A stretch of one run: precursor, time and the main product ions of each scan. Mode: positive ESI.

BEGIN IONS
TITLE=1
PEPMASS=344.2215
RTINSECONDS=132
133.081 370
134.085 121
164.072 85
171.095 73
177.115 34
194.879 46
221.139 89
261.987 46
283.180 109
309.077 42
327.197 999
327.238 54
328.201 230
344.226 173
END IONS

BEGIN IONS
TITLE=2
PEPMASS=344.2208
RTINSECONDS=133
89.058 77
91.078 15
133.084 149
140.065 20
175.092 12
177.109 77
178.114 11
221.137 25
248.777 14
283.180 13
309.191 13
320.780 12
327.199 999
328.204 139
END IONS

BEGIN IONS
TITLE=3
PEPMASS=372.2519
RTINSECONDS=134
114.089 64
116.067 130
133.085 137
148.062 47
160.097 144
177.112 151
198.127 48
204.120 71
239.149 71
327.199 999
328.201 287
352.234 51
354.208 220
355.212 70
END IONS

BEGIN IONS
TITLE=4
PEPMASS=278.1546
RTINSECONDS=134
124.073 27
172.123 18
185.123 21
188.125 999
189.128 170
207.142 16
232.119 19
234.071 23
234.132 11
235.997 23
260.122 19
276.100 23
278.156 246
END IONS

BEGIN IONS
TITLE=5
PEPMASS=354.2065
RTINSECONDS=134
160.096 716
176.125 211
204.122 883
207.065 208
220.163 236
248.083 221
248.149 999
251.120 188
264.182 259
292.151 253
326.217 331
327.220 339
336.193 309
354.209 984
END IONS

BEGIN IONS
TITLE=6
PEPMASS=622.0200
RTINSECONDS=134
86.093 79
139.110 68
167.104 60
213.025 59
213.107 57
235.119 60
292.944 73
314.662 60
384.897 75
393.969 66
505.282 70
507.812 76
540.009 72
622.026 999
END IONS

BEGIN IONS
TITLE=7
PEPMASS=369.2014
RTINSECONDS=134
116.067 314
160.095 146
175.116 100
204.119 106
218.136 220
220.146 102
262.165 154
292.171 178
324.198 107
326.214 155
327.203 141
336.203 185
351.207 91
354.211 999
END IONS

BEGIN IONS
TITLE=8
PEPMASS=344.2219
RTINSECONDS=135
89.057 43
90.063 13
133.084 146
134.091 10
141.104 15
177.111 71
221.137 19
239.144 30
283.171 26
327.199 999
328.201 127
329.209 16
344.225 160
END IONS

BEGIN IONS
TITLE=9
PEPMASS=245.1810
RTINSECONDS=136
86.095 987
132.100 74
175.073 47
186.105 74
211.125 77
226.131 140
245.184 999
END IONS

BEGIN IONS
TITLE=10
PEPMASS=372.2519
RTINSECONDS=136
116.095 55
133.083 153
160.097 69
177.101 51
189.126 54
239.145 143
242.132 56
271.117 61
324.198 60
327.159 56
327.198 999
328.201 167
336.160 53
354.212 112
END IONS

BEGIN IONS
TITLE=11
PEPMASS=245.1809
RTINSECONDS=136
86.095 815
87.099 151
99.042 79
132.099 199
167.103 50
232.088 20
245.184 999
END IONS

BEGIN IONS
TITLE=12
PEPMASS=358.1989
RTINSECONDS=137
103.036 356
133.083 165
134.084 216
143.104 208
146.085 346
188.133 221
201.153 186
212.106 300
235.113 194
267.088 203
295.168 235
341.187 999
342.183 205
358.194 602
END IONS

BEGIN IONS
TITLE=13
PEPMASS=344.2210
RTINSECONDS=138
89.057 48
119.085 18
133.083 115
134.085 16
177.112 98
178.118 25
221.137 39
239.147 30
283.171 28
288.156 17
327.199 999
328.203 185
329.201 22
342.218 17
END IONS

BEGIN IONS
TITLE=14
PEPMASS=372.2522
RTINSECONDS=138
133.084 142
166.131 68
177.112 45
221.127 100
239.146 77
294.186 45
309.188 45
317.170 69
327.199 999
328.206 286
349.070 46
354.216 56
355.155 53
357.154 53
END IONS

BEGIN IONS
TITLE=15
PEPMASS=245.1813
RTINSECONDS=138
86.094 488
120.082 133
132.100 155
177.056 165
198.122 80
211.198 127
226.137 163
245.183 999
END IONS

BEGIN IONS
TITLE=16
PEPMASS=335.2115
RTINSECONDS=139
75.090 453
83.041 38
187.141 443
188.127 193
205.154 999
206.156 84
251.167 40
263.162 35
293.275 33
299.195 57
301.163 32
317.209 121
318.215 79
319.124 36
END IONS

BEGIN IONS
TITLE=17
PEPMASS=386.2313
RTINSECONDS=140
155.082 254
173.125 481
185.170 170
190.096 167
191.089 265
217.127 211
239.142 151
251.171 151
268.053 184
303.211 208
341.180 999
350.233 354
351.223 146
368.217 637
END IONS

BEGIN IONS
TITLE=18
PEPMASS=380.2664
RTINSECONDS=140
173.114 116
187.141 380
188.124 105
205.154 507
205.183 95
206.159 89
248.155 83
277.100 85
299.199 88
334.172 85
335.215 999
336.216 252
359.696 81
380.265 117
END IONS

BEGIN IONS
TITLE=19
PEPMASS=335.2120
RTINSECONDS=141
75.089 362
170.115 71
187.143 454
188.126 319
205.153 930
205.191 73
206.156 91
235.157 30
243.184 41
295.185 35
302.145 44
317.209 273
322.172 41
335.215 999
END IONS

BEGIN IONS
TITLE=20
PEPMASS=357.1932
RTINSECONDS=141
87.039 28
103.036 131
131.068 37
133.085 84
163.091 29
207.127 36
235.117 61
255.125 27
283.121 33
327.208 44
341.142 27
341.180 546
342.184 107
357.198 999
END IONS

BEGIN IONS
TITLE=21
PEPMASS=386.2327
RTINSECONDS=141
86.065 80
96.078 84
101.074 108
119.073 109
165.109 87
282.189 98
295.176 235
326.226 88
341.182 416
342.182 162
351.100 80
370.216 83
384.218 83
386.237 999
END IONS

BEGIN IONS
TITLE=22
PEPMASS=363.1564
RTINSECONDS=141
100.072 38
174.128 25
193.048 18
206.137 34
227.131 17
251.883 26
264.121 24
302.207 21
304.217 26
305.156 122
306.176 30
343.199 17
361.179 18
363.162 999
END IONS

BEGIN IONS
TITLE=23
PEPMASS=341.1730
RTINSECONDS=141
103.038 430
103.053 460
119.068 593
131.069 345
177.106 454
207.118 563
221.141 472
235.118 999
240.158 363
295.177 805
311.242 472
323.168 769
327.196 442
339.155 448
END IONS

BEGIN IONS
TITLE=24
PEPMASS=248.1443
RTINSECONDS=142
86.096 12
102.054 18
170.116 48
171.120 13
188.126 999
188.178 15
189.129 122
190.083 12
204.128 15
206.137 28
230.131 36
248.147 484
END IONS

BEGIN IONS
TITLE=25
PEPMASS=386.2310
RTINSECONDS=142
110.070 201
136.949 220
140.068 277
183.160 247
187.140 184
202.111 164
224.989 164
265.033 235
280.061 157
341.190 267
342.191 171
367.188 240
368.215 260
386.236 999
END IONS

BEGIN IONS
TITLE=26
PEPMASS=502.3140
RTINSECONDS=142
102.045 77
176.125 79
211.113 63
220.147 71
240.157 57
242.138 78
264.178 112
270.127 159
308.165 61
308.204 90
326.183 61
330.199 71
352.229 66
502.320 999
END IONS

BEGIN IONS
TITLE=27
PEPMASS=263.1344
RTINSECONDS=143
116.066 538
117.905 65
123.970 170
131.956 189
171.076 139
222.044 154
244.941 161
263.134 999
END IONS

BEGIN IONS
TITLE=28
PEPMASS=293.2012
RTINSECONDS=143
101.063 92
114.052 19
170.121 71
188.126 822
189.136 103
206.134 26
242.143 37
248.147 999
249.147 103
END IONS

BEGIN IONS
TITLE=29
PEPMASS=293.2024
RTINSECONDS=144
102.060 26
143.117 79
170.103 89
188.128 704
189.137 135
201.103 61
206.140 56
211.021 74
231.144 63
234.013 73
247.734 70
248.146 999
249.151 234
275.134 55
END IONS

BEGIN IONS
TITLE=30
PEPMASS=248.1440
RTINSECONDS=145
86.058 13
101.057 13
102.053 13
118.083 24
131.050 13
152.108 13
153.091 20
170.118 29
171.111 23
188.126 999
188.186 20
189.131 105
230.143 36
248.146 785
END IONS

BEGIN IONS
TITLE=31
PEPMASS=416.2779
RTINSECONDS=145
133.084 69
145.050 16
177.111 82
187.107 15
221.137 20
255.041 16
265.157 18
371.226 366
372.228 93
381.120 16
398.236 53
399.128 16
399.232 29
416.281 999
END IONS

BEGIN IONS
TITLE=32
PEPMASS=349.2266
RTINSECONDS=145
89.104 95
115.084 204
172.133 119
173.140 109
188.125 153
201.154 325
201.205 90
202.140 86
219.170 999
260.139 100
330.115 92
331.216 387
332.219 137
337.680 77
END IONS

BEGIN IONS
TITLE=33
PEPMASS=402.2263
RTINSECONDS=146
103.036 249
131.071 140
133.058 176
133.084 312
207.114 125
262.159 117
367.247 120
371.296 120
384.186 118
385.202 999
386.202 302
386.236 204
387.244 108
400.250 120
END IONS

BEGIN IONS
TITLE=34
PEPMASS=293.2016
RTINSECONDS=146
118.082 121
133.084 143
173.077 154
188.129 760
205.099 161
233.120 143
248.117 89
248.148 999
249.149 172
253.108 96
275.167 163
291.139 110
END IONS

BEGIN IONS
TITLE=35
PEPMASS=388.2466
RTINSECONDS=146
89.058 42
133.084 111
134.089 15
140.061 11
177.109 89
178.112 19
221.133 15
239.145 12
283.178 28
327.201 19
371.226 999
372.229 168
373.228 20
386.222 18
END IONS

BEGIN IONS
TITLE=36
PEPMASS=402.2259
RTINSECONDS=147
87.042 71
103.040 265
121.088 81
133.089 138
191.085 127
197.135 71
235.121 78
266.106 93
280.156 74
367.202 68
371.230 75
372.233 71
385.206 999
387.221 71
END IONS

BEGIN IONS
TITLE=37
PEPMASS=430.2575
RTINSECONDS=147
128.101 174
218.133 504
228.120 603
300.159 184
306.145 210
385.210 433
386.176 222
386.214 255
395.101 230
395.245 176
412.253 639
413.249 271
428.715 225
430.263 999
END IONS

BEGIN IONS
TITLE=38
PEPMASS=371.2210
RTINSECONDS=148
86.093 16
86.105 17
89.057 168
133.083 382
175.101 37
177.111 153
221.136 48
239.148 21
265.160 35
283.149 17
283.177 27
327.196 126
353.220 19
371.225 999
END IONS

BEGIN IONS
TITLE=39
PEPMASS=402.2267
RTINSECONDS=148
89.059 96
103.035 197
133.080 281
134.086 115
147.061 118
177.110 196
197.167 106
228.121 83
235.109 77
306.135 133
385.206 999
386.206 127
400.243 91
402.230 288
END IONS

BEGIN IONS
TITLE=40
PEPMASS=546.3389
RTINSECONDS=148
110.071 781
144.062 849
157.101 714
189.123 706
223.111 684
223.143 759
287.155 766
303.685 684
305.154 992
377.188 856
429.221 947
445.219 969
452.239 999
544.806 841
END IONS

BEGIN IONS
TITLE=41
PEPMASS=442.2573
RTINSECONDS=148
116.070 122
186.100 95
204.119 422
220.149 144
230.077 155
248.149 345
292.175 517
293.164 92
296.103 105
336.192 265
398.237 430
409.140 84
424.242 133
442.264 999
END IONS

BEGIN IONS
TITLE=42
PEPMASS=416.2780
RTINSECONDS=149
86.097 14
132.100 14
133.083 36
177.113 39
197.133 12
327.202 21
370.238 20
371.227 466
372.225 61
373.233 22
398.234 157
399.237 30
399.270 18
416.283 999
END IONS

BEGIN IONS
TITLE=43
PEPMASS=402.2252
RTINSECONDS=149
103.036 175
104.037 37
133.085 254
171.109 39
207.125 67
221.137 49
235.117 127
251.148 43
265.160 63
340.170 56
385.206 999
386.206 228
386.852 46
387.227 66
END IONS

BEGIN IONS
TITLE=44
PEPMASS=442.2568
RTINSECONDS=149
160.097 227
201.132 90
204.120 226
248.049 84
248.146 200
292.177 332
336.198 159
370.240 85
380.225 142
398.232 421
399.235 139
414.271 181
439.756 122
442.263 999
END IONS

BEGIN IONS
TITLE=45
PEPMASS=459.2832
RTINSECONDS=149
160.095 155
204.121 133
248.148 185
263.161 101
292.172 164
336.197 179
380.225 159
412.248 119
414.266 167
425.258 72
442.262 999
443.260 303
457.248 54
459.284 58
END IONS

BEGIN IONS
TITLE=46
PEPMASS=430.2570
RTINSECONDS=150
86.056 99
103.039 113
144.080 92
177.118 84
212.140 111
218.140 195
228.115 82
235.106 88
339.190 107
367.191 98
385.205 999
386.215 174
393.087 89
403.430 147
END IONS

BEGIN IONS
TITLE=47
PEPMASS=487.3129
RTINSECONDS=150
116.068 112
160.092 209
204.121 361
224.176 63
248.148 254
292.172 221
336.193 109
380.229 62
414.275 116
424.248 65
425.246 68
442.265 999
443.270 262
472.279 74
END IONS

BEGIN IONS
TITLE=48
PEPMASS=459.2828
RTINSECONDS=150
160.092 55
204.120 239
220.151 91
248.148 313
292.174 121
308.201 40
336.200 183
354.155 39
380.226 50
414.262 182
424.255 95
442.262 999
443.266 213
444.266 38
END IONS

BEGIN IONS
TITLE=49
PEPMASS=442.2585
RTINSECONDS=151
116.068 198
160.099 184
184.111 124
197.119 113
198.119 131
204.119 592
248.150 999
249.145 246
264.176 222
292.177 853
312.982 124
336.204 156
399.242 118
424.248 198
END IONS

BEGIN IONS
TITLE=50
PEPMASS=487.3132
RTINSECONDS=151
160.094 139
161.104 75
204.119 288
234.133 111
248.146 334
292.174 245
336.199 280
414.267 289
424.268 180
442.262 999
443.268 308
444.267 166
470.263 92
472.274 98
END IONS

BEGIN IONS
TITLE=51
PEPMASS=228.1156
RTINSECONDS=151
169.071 999
END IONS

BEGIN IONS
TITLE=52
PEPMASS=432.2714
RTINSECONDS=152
89.056 36
133.085 155
177.112 60
177.146 28
178.117 25
221.136 47
228.118 110
327.200 41
415.254 999
416.255 168
417.252 32
417.282 24
418.886 29
430.267 38
END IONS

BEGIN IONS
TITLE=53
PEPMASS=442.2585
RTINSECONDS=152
120.080 245
129.100 264
182.007 270
204.118 891
243.153 214
248.147 417
283.162 228
292.173 757
321.146 223
337.201 431
398.864 256
399.191 245
424.262 276
442.262 999
END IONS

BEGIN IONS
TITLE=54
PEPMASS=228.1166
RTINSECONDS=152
145.976 443
149.106 757
175.912 999
182.989 717
186.136 419
186.983 419
189.038 661
205.090 580
211.013 137
226.106 403
END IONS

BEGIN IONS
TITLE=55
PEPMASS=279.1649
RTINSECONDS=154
86.094 999
87.102 236
120.080 194
166.089 218
188.113 215
207.119 188
234.132 155
277.186 92
279.167 990
END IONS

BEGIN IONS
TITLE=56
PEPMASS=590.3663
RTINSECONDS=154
118.083 112
148.057 103
172.059 98
220.147 98
250.051 94
264.186 97
308.220 115
352.232 128
433.201 104
527.766 102
549.967 99
584.024 146
585.356 179
590.370 999
END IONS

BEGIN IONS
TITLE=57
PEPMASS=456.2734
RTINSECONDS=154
113.067 282
174.110 589
175.074 307
218.136 999
228.121 477
262.170 777
263.156 300
306.187 542
324.190 265
350.218 335
394.245 350
438.274 322
442.261 537
456.268 522
END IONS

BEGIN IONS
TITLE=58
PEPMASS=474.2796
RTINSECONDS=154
103.036 87
174.108 483
175.114 106
195.101 91
218.133 267
262.163 89
268.159 95
293.143 87
350.217 285
394.238 220
438.277 189
456.206 100
456.279 999
457.272 188
END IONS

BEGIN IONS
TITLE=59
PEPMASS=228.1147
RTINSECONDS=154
101.064 115
163.930 128
183.074 24
205.091 166
228.117 999
END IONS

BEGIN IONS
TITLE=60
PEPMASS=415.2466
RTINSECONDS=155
87.041 61
89.058 366
131.069 73
133.085 999
133.113 51
134.090 45
177.111 811
221.136 244
265.161 62
283.175 76
309.188 86
327.198 138
371.232 171
399.228 53
END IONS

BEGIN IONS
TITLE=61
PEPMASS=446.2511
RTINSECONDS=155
103.038 160
131.068 104
133.085 158
177.106 90
209.151 115
235.139 98
287.179 89
310.180 100
324.172 87
387.680 111
429.229 999
430.244 321
431.237 133
446.258 704
END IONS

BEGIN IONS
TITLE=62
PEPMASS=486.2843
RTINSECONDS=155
160.090 116
204.118 304
248.149 347
292.169 175
299.143 72
336.204 309
352.231 68
380.232 93
442.265 79
443.261 84
443.452 63
453.258 71
482.486 72
486.288 999
END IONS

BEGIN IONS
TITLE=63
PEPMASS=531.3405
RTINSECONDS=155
87.025 78
160.089 116
176.126 75
185.104 82
248.148 166
249.147 77
292.174 100
316.182 73
336.197 155
380.235 216
458.292 78
486.290 999
487.289 242
488.294 82
END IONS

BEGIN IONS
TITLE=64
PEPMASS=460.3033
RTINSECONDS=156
89.057 49
103.035 22
133.084 50
177.109 23
195.097 25
204.119 24
221.135 40
371.226 23
414.267 28
415.253 340
442.262 189
443.270 51
458.284 23
460.310 999
END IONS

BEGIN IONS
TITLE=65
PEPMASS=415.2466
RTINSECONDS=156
89.059 78
90.064 39
131.063 80
133.084 519
177.109 362
179.112 47
202.101 38
216.118 35
221.135 87
283.168 46
327.198 111
371.233 50
397.297 48
415.251 999
END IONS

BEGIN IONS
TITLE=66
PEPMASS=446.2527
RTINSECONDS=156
89.058 90
103.037 187
133.083 109
177.108 108
191.092 139
265.160 62
279.140 123
316.148 124
383.229 64
411.216 82
429.231 999
430.235 322
431.244 62
446.257 859
END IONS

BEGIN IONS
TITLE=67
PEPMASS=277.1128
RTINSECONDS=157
93.067 128
120.081 357
131.052 105
158.122 118
166.086 716
167.089 181
186.102 97
191.087 132
193.916 128
231.112 470
232.117 158
252.085 103
259.109 101
277.114 999
END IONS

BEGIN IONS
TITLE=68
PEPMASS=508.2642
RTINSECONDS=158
90.055 655
171.094 615
186.111 587
211.125 554
215.099 581
239.171 608
295.114 560
302.200 999
320.120 770
354.800 716
364.158 554
406.198 702
460.119 560
488.300 615
END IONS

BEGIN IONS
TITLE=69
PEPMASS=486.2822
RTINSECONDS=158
91.052 92
204.125 86
215.094 85
242.134 93
248.151 310
264.178 121
292.172 575
299.091 107
308.188 87
336.205 102
443.259 89
468.278 90
470.269 97
486.289 999
END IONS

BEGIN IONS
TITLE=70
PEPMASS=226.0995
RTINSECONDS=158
100.110 468
113.022 999
184.969 361
185.095 500
210.102 521
END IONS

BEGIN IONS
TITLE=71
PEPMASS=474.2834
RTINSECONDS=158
89.058 189
174.110 212
175.097 170
228.120 436
267.166 202
271.113 999
272.114 300
383.248 195
429.234 214
442.239 183
456.280 420
457.283 176
459.280 701
474.285 659
END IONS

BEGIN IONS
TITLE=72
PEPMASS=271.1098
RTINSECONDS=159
102.052 96
169.086 129
194.103 97
195.098 54
211.009 51
212.076 102
219.094 103
247.028 80
250.064 103
253.205 87
269.132 47
271.111 999
END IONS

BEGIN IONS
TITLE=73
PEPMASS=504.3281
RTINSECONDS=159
89.059 129
116.029 112
133.085 593
177.108 150
219.133 97
342.128 132
351.236 103
385.682 113
459.130 121
459.281 999
460.278 218
461.267 129
486.282 411
490.963 115
END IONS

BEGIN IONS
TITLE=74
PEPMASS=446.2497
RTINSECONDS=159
101.059 334
125.093 305
176.097 398
198.078 271
225.099 296
226.104 305
235.113 457
242.077 288
345.166 305
385.190 368
388.081 288
413.256 300
429.233 999
430.243 432
END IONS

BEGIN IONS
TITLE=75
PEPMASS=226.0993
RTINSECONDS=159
113.012 40
143.955 121
201.975 93
226.103 999
END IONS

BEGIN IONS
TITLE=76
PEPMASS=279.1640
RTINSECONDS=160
86.094 341
87.040 57
105.066 40
120.077 999
121.077 81
132.095 79
161.100 50
165.046 70
166.091 79
238.957 32
262.115 40
263.125 46
277.193 29
279.167 949
END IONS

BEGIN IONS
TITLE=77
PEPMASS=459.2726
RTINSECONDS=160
89.057 99
133.085 629
133.125 46
175.096 45
177.111 227
178.114 50
221.131 96
222.140 44
309.191 98
327.203 38
353.214 39
415.255 99
417.185 35
459.277 999
END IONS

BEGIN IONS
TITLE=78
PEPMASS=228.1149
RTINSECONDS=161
97.049 999
100.114 536
147.078 845
156.137 515
173.160 906
184.164 927
210.143 257
END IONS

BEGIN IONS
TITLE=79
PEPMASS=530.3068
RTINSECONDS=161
86.094 94
102.041 66
160.103 106
177.106 61
204.122 296
220.150 91
248.149 261
292.173 200
336.197 189
352.234 82
380.228 169
424.250 90
521.021 65
530.314 999
END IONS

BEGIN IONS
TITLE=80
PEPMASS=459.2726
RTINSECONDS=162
89.058 204
133.084 424
134.087 25
177.110 328
221.135 115
239.150 38
265.158 34
266.167 24
309.188 33
327.201 40
371.225 38
415.258 55
443.253 38
459.277 999
END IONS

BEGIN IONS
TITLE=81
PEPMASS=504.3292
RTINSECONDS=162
89.060 17
131.075 12
133.084 73
175.089 10
177.111 44
221.142 15
459.281 309
460.288 23
486.288 82
487.235 10
487.297 31
488.243 11
501.274 13
504.336 999
END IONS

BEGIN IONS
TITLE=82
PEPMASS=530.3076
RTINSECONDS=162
144.062 184
201.128 191
204.121 614
220.153 359
248.147 999
249.148 281
292.174 849
336.195 858
380.221 614
381.231 195
424.247 252
486.291 306
502.323 249
512.312 300
END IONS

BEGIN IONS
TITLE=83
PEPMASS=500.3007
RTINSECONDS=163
86.094 318
102.052 287
195.149 308
237.136 363
252.154 318
262.171 294
306.188 598
324.197 297
352.228 339
416.222 301
458.311 332
486.285 999
497.237 767
500.302 774
END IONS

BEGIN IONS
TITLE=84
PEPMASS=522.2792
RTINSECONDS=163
172.052 361
178.114 260
222.155 290
228.113 304
238.094 270
262.097 314
265.169 267
365.184 307
406.198 267
443.168 260
500.236 267
516.528 273
519.323 999
520.324 469
END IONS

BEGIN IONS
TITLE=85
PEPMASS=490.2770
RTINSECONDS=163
103.039 129
133.085 73
175.095 42
177.109 150
221.135 42
235.116 42
250.169 29
265.178 36
279.132 31
473.202 36
473.259 573
474.260 138
488.289 43
490.284 999
END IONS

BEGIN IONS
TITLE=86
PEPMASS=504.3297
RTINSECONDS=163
98.042 345
202.073 266
204.123 259
244.096 378
256.032 272
356.211 305
416.668 445
459.290 498
460.286 329
486.295 999
488.306 358
497.855 382
501.581 322
502.288 481
END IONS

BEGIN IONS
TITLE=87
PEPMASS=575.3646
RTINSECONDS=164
241.131 154
248.149 184
249.184 147
278.156 151
292.172 485
336.196 338
367.216 157
380.225 200
530.314 999
531.312 318
532.330 149
558.945 142
572.031 157
573.293 153
END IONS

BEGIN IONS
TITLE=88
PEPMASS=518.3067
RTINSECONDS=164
111.040 344
119.073 287
120.076 280
217.102 276
384.144 291
385.926 333
405.747 344
417.242 283
427.262 241
439.026 368
451.169 262
473.256 999
474.141 241
503.332 276
END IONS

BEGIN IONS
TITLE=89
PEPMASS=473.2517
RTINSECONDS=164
89.058 689
103.038 999
121.086 390
126.048 297
131.067 367
191.085 326
235.104 290
261.151 479
264.148 358
297.189 310
400.252 351
457.233 316
459.269 674
473.252 833
END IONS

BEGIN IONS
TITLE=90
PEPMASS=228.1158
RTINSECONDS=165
105.933 182
168.061 196
228.115 999
END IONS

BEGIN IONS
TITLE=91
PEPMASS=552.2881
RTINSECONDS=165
84.041 153
86.096 119
89.044 139
115.074 154
179.070 111
213.159 117
268.145 147
269.062 144
483.214 148
485.226 138
504.308 414
549.367 999
550.357 265
552.294 649
END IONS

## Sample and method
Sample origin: Homo sapiens
Instrument: maXis
Study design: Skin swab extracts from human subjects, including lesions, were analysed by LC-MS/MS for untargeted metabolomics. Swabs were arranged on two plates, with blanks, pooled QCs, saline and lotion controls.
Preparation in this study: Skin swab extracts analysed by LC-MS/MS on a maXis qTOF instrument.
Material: skin swab extract
Study: skin swabs
MassIVE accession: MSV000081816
